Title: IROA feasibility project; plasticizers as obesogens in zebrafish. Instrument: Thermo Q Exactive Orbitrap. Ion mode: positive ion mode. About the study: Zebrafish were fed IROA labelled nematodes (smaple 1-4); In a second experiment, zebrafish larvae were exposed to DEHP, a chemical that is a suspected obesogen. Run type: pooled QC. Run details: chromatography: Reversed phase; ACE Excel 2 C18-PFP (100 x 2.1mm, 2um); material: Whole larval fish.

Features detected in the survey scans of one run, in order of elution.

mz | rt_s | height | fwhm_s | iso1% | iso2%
136.062 | 4 | 2.2e5 | 1 | - | -
88.050 | 4 | 1.7e5 | 2 | - | -
85.051 | 4 | 7.7e4 | 1 | - | -
187.999 | 4 | 4.2e4 | 1 | - | -
121.966 | 4 | 2.5e5 | 1 | - | -
338.341 | 4 | 2.4e5 | 1 | - | -
121.051 | 4 | 1.5e5 | 1 | - | -
165.113 | 4 | 1.2e5 | 1 | - | -
103.086 | 4 | 7.4e4 | 1 | - | -
143.081 | 4 | 1.7e5 | 1 | - | -
199.974 | 4 | 7.2e4 | 1 | - | -
122.964 | 4 | 3.2e5 | 1 | - | -
131.929 | 4 | 3.2e5 | 1 | - | -
113.518 | 4 | 2.2e5 | 1 | - | -
72.081 | 4 | 2.0e5 | 1 | - | -
318.885 | 4 | 2.0e5 | 1 | - | -
132.531 | 4 | 1.9e5 | 1 | - | -
142.991 | 4 | 1.7e5 | 1 | - | -
120.015 | 4 | 1.7e5 | 1 | - | -
213.982 | 4 | 1.7e5 | 1 | - | -
125.071 | 4 | 1.6e5 | 1 | - | -
79.997 | 4 | 1.5e5 | 1 | - | -
209.946 | 4 | 1.3e5 | 1 | - | -
104.070 | 4 | 1.3e5 | 1 | - | -
97.076 | 4 | 1.3e5 | 1 | - | -
133.927 | 4 | 1.1e5 | 1 | - | -
119.517 | 4 | 1.1e5 | 1 | - | -
70.991 | 4 | 1.0e5 | 1 | - | -
87.055 | 4 | 8.7e4 | 1 | - | -
96.972 | 4 | 5.2e4 | 1 | - | -
91.009 | 4 | 3.2e5 | 1 | - | -
147.476 | 4 | 3.2e5 | 1 | - | -
145.971 | 4 | 3.2e5 | 1 | - | -
96.960 | 4 | 3.1e5 | 1 | - | -
102.509 | 4 | 3.0e5 | 1 | - | -
185.982 | 4 | 3.0e5 | 1 | - | -
246.861 | 4 | 3.0e5 | 1 | - | -
234.956 | 4 | 3.0e5 | 1 | - | -
157.973 | 4 | 3.0e5 | 1 | - | -
114.964 | 4 | 3.0e5 | 1 | - | -
92.522 | 4 | 2.8e5 | 3 | - | -
168.987 | 4 | 2.8e5 | 1 | - | -
329.917 | 4 | 2.7e5 | 1 | - | -
119.523 | 4 | 2.6e5 | 1 | - | -
136.468 | 4 | 2.6e5 | 1 | - | -
188.978 | 4 | 2.5e5 | 1 | - | -
91.006 | 4 | 2.5e5 | 1 | - | -
130.533 | 4 | 2.4e5 | 1 | - | -
193.929 | 4 | 2.4e5 | 1 | - | -
143.039 | 4 | 2.4e5 | 7 | - | -
226.012 | 4 | 2.4e5 | 1 | - | -
82.022 | 4 | 2.3e5 | 1 | - | -
201.990 | 4 | 2.3e5 | 1 | - | -
92.503 | 4 | 2.2e5 | 1 | - | -
163.490 | 4 | 2.2e5 | 1 | - | -
119.025 | 4 | 2.2e5 | 1 | - | -
78.500 | 4 | 2.2e5 | 1 | - | -
138.495 | 4 | 2.1e5 | 1 | - | -
108.015 | 4 | 2.1e5 | 1 | - | -
104.512 | 4 | 1.7e5 | 1 | - | -
312.941 | 4 | 1.7e5 | 1 | - | -
330.915 | 4 | 1.7e5 | 1 | - | -
88.004 | 4 | 1.5e5 | 1 | - | -
160.964 | 4 | 1.4e5 | 1 | - | -
96.514 | 4 | 1.4e5 | 1 | - | -
151.982 | 4 | 8.8e4 | 1 | - | -
208.039 | 4 | 8.8e4 | 3 | - | -
130.086 | 4 | 8.6e4 | 1 | - | -
190.978 | 4 | 7.2e4 | 2 | - | -
119.089 | 4 | 7.0e4 | 35 | - | -
196.017 | 4 | 6.8e4 | 1 | - | -
135.969 | 4 | 6.4e4 | 1 | - | -
118.028 | 4 | 6.4e4 | 1 | - | -
95.973 | 4 | 5.9e4 | 1 | - | -
93.503 | 4 | 5.6e4 | 1 | - | -
192.994 | 4 | 5.5e4 | 1 | - | -
228.007 | 4 | 5.1e4 | 1 | - | -
126.091 | 4 | 5.1e4 | 1 | - | -
147.970 | 4 | 2.8e5 | 1 | - | -
130.522 | 4 | 2.5e5 | 1 | - | -
117.959 | 4 | 8.8e4 | 2 | - | -
126.988 | 4 | 8.3e4 | 1 | - | -
156.975 | 4 | 7.9e4 | 1 | - | -
152.477 | 4 | 7.6e4 | 1 | - | -
161.003 | 4 | 7.2e4 | 13 | - | -
162.002 | 4 | 5.6e4 | 12 | - | -
267.901 | 4 | 5.2e4 | 1 | - | -
119.013 | 5 | 3.1e5 | 2 | - | -
149.988 | 5 | 1.4e5 | 1 | - | -
223.987 | 5 | 1.3e5 | 8 | 17 | -
116.524 | 5 | 1.2e5 | 1 | - | -
128.971 | 5 | 1.1e5 | 3 | - | -
128.950 | 5 | 1.0e5 | 14 | - | -
75.055 | 5 | 8.5e4 | 7 | - | -
129.066 | 5 | 7.3e4 | 11 | - | -
149.956 | 5 | 5.3e4 | 2 | - | -
95.044 | 5 | 4.8e4 | 2 | - | -
211.940 | 5 | 4.7e4 | 1 | - | -
125.964 | 5 | 4.6e4 | 4 | - | -
156.966 | 5 | 1.5e5 | 11 | - | -
